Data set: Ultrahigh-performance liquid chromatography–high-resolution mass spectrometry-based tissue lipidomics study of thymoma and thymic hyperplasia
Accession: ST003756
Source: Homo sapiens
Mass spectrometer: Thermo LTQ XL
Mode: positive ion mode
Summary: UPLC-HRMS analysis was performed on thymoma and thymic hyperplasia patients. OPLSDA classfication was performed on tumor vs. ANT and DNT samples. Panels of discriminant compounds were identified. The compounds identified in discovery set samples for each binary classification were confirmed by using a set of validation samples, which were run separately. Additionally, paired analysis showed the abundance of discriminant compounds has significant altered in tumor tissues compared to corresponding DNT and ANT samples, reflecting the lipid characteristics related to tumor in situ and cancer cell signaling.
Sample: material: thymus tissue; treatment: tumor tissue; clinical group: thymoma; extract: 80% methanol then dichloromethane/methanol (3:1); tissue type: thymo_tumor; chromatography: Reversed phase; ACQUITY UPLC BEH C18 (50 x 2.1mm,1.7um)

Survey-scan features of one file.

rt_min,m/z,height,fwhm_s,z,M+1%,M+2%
0.88,502.321,1.1e5,6,1,23,30
0.88,114.401,9.6e4,4,-,-,-
0.88,502.237,5.8e4,6,-,-,-
0.88,400.376,5.5e4,5,-,-,-
0.88,502.225,4.1e4,5,-,-,-
0.88,502.208,3.7e4,5,-,-,-
0.88,198.748,3.6e4,6,-,-,-
0.88,523.300,3.1e4,4,-,-,-
0.88,1097.653,2.9e4,7,-,-,-
0.88,608.308,1.9e4,7,-,-,-
0.88,548.296,1.9e4,8,-,-,-
0.88,559.296,1.5e4,5,-,-,-
0.88,458.346,1.4e4,4,-,-,-
0.90,476.372,7.1e4,5,1,32,-
0.90,508.337,6.9e4,6,1,30,-
0.90,196.857,5.5e4,5,-,-,-
0.90,1065.685,3.2e4,10,1,59,-
0.90,516.245,1.8e4,4,-,-,-
0.90,385.235,1.6e4,7,-,-,-
0.91,524.296,9.6e4,6,1,27,-
0.91,1073.651,9.0e4,6,1,65,28
0.91,566.262,6.7e4,7,1,30,-
0.91,584.308,4.7e4,4,-,-,-
0.91,132.078,2.0e4,8,-,-,-
0.91,550.287,1.9e4,5,-,-,-
0.91,360.361,1.9e4,4,-,-,-
0.91,577.368,1.6e4,5,-,-,-
0.93,1041.683,5.3e4,5,1,43,-
0.93,528.345,3.7e4,5,-,-,-
0.93,342.336,3.1e4,4,-,-,-
0.93,542.262,3.0e4,5,-,-,-
0.93,556.439,2.7e4,5,-,-,-
0.93,522.388,2.5e4,4,-,-,-
0.93,466.292,2.2e4,4,-,-,-
0.93,368.351,2.1e4,4,-,-,-
0.93,621.394,1.9e4,5,-,-,-
0.93,528.360,1.6e4,4,-,-,-
0.94,1057.620,1.3e5,5,1,64,-
0.94,1049.653,8.9e4,6,1,66,-
0.94,496.283,5.4e4,5,-,-,-
